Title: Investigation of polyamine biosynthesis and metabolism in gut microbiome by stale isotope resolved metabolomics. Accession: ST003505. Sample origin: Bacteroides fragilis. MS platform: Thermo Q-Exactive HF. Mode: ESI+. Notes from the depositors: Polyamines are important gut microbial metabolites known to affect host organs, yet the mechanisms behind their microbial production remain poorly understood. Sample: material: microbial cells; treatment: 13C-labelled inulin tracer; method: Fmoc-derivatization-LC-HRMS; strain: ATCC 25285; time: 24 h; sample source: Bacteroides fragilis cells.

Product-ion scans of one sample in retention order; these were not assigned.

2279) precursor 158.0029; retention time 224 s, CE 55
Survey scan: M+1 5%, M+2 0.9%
productMz=78.9977 rel_int=369
productMz=97.0081 rel_int=999
productMz=106.9924 rel_int=404
productMz=120.0238 rel_int=78
productMz=125.0028 rel_int=579
productMz=130.0081 rel_int=52

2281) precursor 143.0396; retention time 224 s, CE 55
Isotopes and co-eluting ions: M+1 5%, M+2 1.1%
productMz=60.9872 rel_int=86
productMz=62.0886 rel_int=90
productMz=74.0636 rel_int=87
productMz=78.9978 rel_int=302
productMz=84.9603 rel_int=119
productMz=89.0391 rel_int=76
productMz=97.0081 rel_int=657
productMz=97.0113 rel_int=107
productMz=120.0239 rel_int=999
productMz=131.1639 rel_int=99
productMz=138.0344 rel_int=330
productMz=143.0398 rel_int=87

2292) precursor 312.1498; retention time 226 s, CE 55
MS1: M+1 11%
productMz=70.0659 rel_int=63
productMz=84.9603 rel_int=91
productMz=120.0810 rel_int=42
productMz=132.0237 rel_int=42
productMz=158.0394 rel_int=298
productMz=160.0550 rel_int=999
productMz=178.0780 rel_int=53
productMz=179.0857 rel_int=116
productMz=183.0711 rel_int=101
productMz=187.0660 rel_int=53
productMz=190.0293 rel_int=59
productMz=225.1179 rel_int=130
productMz=229.0766 rel_int=43
productMz=243.1284 rel_int=165
productMz=253.1134 rel_int=84
productMz=269.1079 rel_int=285
productMz=271.1235 rel_int=187
productMz=287.1179 rel_int=66
productMz=289.1339 rel_int=288
productMz=312.1499 rel_int=43

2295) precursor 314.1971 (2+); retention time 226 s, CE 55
productMz=58.0661 rel_int=90
productMz=69.0705 rel_int=102
productMz=73.0293 rel_int=399
productMz=81.0706 rel_int=549
productMz=84.0451 rel_int=131
productMz=84.0815 rel_int=427
productMz=84.9605 rel_int=204
productMz=86.0971 rel_int=354
productMz=90.0557 rel_int=107
productMz=99.0447 rel_int=339
productMz=102.0919 rel_int=209
productMz=115.0393 rel_int=153
productMz=123.1171 rel_int=603
productMz=130.0864 rel_int=999
productMz=145.0498 rel_int=546
productMz=158.0397 rel_int=130
productMz=159.0654 rel_int=352
productMz=160.0551 rel_int=202
productMz=202.0653 rel_int=122
productMz=202.1074 rel_int=466
productMz=216.1236 rel_int=241
productMz=234.6745 rel_int=90
productMz=269.1083 rel_int=102
productMz=270.1112 rel_int=228
productMz=287.1187 rel_int=145
productMz=290.1377 rel_int=188
productMz=457.3623 rel_int=98
productMz=493.0682 rel_int=90

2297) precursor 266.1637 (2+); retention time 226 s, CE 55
productMz=71.5592 rel_int=150
productMz=73.0293 rel_int=325
productMz=74.6906 rel_int=171
productMz=81.0706 rel_int=482
productMz=84.0815 rel_int=215
productMz=94.9106 rel_int=163
productMz=97.0082 rel_int=161
productMz=101.2807 rel_int=161
productMz=113.1235 rel_int=165
productMz=120.0577 rel_int=999
productMz=120.0812 rel_int=254
productMz=122.0222 rel_int=180
productMz=123.1173 rel_int=530
productMz=130.0865 rel_int=806
productMz=149.1668 rel_int=167
productMz=150.0273 rel_int=162
productMz=155.9002 rel_int=193
productMz=174.9853 rel_int=208
productMz=180.7755 rel_int=151
productMz=188.4224 rel_int=169
productMz=203.8209 rel_int=649
productMz=255.9789 rel_int=157
productMz=293.1118 rel_int=178
productMz=304.8805 rel_int=409
productMz=337.9842 rel_int=155
productMz=423.2270 rel_int=175
productMz=450.4156 rel_int=159
productMz=485.1686 rel_int=154

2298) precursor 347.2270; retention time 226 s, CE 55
productMz=123.1174 rel_int=261
productMz=130.0652 rel_int=147
productMz=143.0945 rel_int=437
productMz=145.0500 rel_int=502
productMz=159.0656 rel_int=135
productMz=172.0195 rel_int=163
productMz=184.1340 rel_int=154
productMz=190.0292 rel_int=334
productMz=202.1074 rel_int=999
productMz=203.1114 rel_int=149
productMz=206.9117 rel_int=280
productMz=206.9216 rel_int=145
productMz=208.0549 rel_int=137
productMz=216.1239 rel_int=196
productMz=227.1399 rel_int=148
productMz=236.0499 rel_int=651
productMz=254.4133 rel_int=133
productMz=255.0189 rel_int=189
productMz=256.0268 rel_int=961
productMz=273.0815 rel_int=253
productMz=278.1173 rel_int=127
productMz=303.0927 rel_int=582
productMz=304.8615 rel_int=131
productMz=304.8774 rel_int=177
productMz=319.0857 rel_int=154
productMz=319.9602 rel_int=417
productMz=321.1030 rel_int=158
productMz=324.1221 rel_int=966

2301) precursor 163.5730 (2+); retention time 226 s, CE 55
productMz=53.0394 rel_int=82
productMz=56.9656 rel_int=205
productMz=70.0659 rel_int=54
productMz=79.0549 rel_int=139
productMz=80.9319 rel_int=53
productMz=80.9457 rel_int=250
productMz=91.0548 rel_int=72
productMz=95.0497 rel_int=351
productMz=97.0081 rel_int=48
productMz=98.9561 rel_int=101
productMz=105.0340 rel_int=109
productMz=105.0452 rel_int=69
productMz=107.0859 rel_int=83
productMz=116.9665 rel_int=999
productMz=117.9666 rel_int=54
productMz=120.0810 rel_int=68
productMz=121.0651 rel_int=47
productMz=121.9581 rel_int=89
productMz=128.0367 rel_int=52
productMz=133.0286 rel_int=675
productMz=135.0443 rel_int=855
productMz=137.0418 rel_int=230
productMz=139.9823 rel_int=806
productMz=165.1387 rel_int=61
productMz=180.9603 rel_int=65

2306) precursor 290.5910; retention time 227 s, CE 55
productMz=102.0919 rel_int=310
productMz=109.3372 rel_int=50
productMz=114.5655 rel_int=185
productMz=123.1171 rel_int=646
productMz=124.1205 rel_int=66
productMz=125.0715 rel_int=60
productMz=126.0553 rel_int=78
productMz=143.0942 rel_int=310
productMz=145.0498 rel_int=632
productMz=159.0655 rel_int=195
productMz=160.0550 rel_int=50
productMz=162.0762 rel_int=90
productMz=181.0972 rel_int=117
productMz=193.1385 rel_int=95
productMz=202.1075 rel_int=999
productMz=203.1107 rel_int=85
productMz=204.0756 rel_int=193
productMz=205.5092 rel_int=50
productMz=216.1228 rel_int=205
productMz=224.0497 rel_int=47
productMz=227.1388 rel_int=91
productMz=228.1234 rel_int=57
productMz=232.9986 rel_int=90
productMz=245.1078 rel_int=49
productMz=245.1495 rel_int=107
productMz=267.0593 rel_int=64
productMz=273.1027 rel_int=100
productMz=284.1859 rel_int=82

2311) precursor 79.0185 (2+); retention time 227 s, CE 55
productMz=56.9656 rel_int=460
productMz=60.9873 rel_int=44
productMz=67.5106 rel_int=73
productMz=76.5159 rel_int=89
productMz=95.0497 rel_int=44
productMz=97.0082 rel_int=999
productMz=120.0239 rel_int=132

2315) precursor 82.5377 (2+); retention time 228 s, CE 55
productMz=55.0551 rel_int=69
productMz=56.0504 rel_int=43
productMz=56.9656 rel_int=483
productMz=58.5055 rel_int=47
productMz=59.5220 rel_int=54
productMz=62.0247 rel_int=46
productMz=67.5107 rel_int=81
productMz=71.0298 rel_int=999
productMz=72.0286 rel_int=106
productMz=76.5158 rel_int=86
productMz=80.0351 rel_int=338
productMz=81.0338 rel_int=46
productMz=82.5377 rel_int=217
productMz=100.0248 rel_int=221
productMz=118.0354 rel_int=53

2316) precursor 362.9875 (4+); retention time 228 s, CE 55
productMz=102.0918 rel_int=331
productMz=109.0883 rel_int=60
productMz=114.5653 rel_int=83
productMz=115.0397 rel_int=62
productMz=120.0813 rel_int=67
productMz=123.1171 rel_int=323
productMz=126.0554 rel_int=64
productMz=128.1073 rel_int=76
productMz=143.0943 rel_int=165
productMz=145.0497 rel_int=521
productMz=159.0654 rel_int=109
productMz=184.1330 rel_int=97
productMz=202.1075 rel_int=999
productMz=203.5036 rel_int=306
productMz=216.1230 rel_int=188
productMz=227.1393 rel_int=77
productMz=228.1230 rel_int=109
productMz=245.1499 rel_int=86
productMz=284.1841 rel_int=60
productMz=304.8763 rel_int=220
productMz=324.2172 rel_int=104
productMz=357.9058 rel_int=62
productMz=478.3921 rel_int=58
productMz=698.1255 rel_int=61
productMz=758.3903 rel_int=57
productMz=842.4677 rel_int=58
productMz=1171.1312 rel_int=60
productMz=1174.4534 rel_int=57

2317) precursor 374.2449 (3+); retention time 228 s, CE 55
productMz=80.2411 rel_int=240
productMz=80.4003 rel_int=258
productMz=80.4390 rel_int=235
productMz=81.0705 rel_int=583
productMz=84.0815 rel_int=477
productMz=86.0971 rel_int=225
productMz=102.0920 rel_int=287
productMz=114.5654 rel_int=231
productMz=123.1171 rel_int=604
productMz=125.5488 rel_int=212
productMz=128.5085 rel_int=228
productMz=145.0498 rel_int=870
productMz=152.0349 rel_int=210
productMz=202.1077 rel_int=999
productMz=208.9556 rel_int=293
productMz=210.6802 rel_int=273
productMz=254.2700 rel_int=211
productMz=284.4060 rel_int=229
productMz=347.0842 rel_int=219
productMz=384.5655 rel_int=249
productMz=388.5826 rel_int=257
productMz=427.4714 rel_int=232
productMz=620.3000 rel_int=243
productMz=897.0791 rel_int=224
productMz=924.1906 rel_int=221
productMz=949.0403 rel_int=242
productMz=991.7931 rel_int=261
productMz=1044.8032 rel_int=278
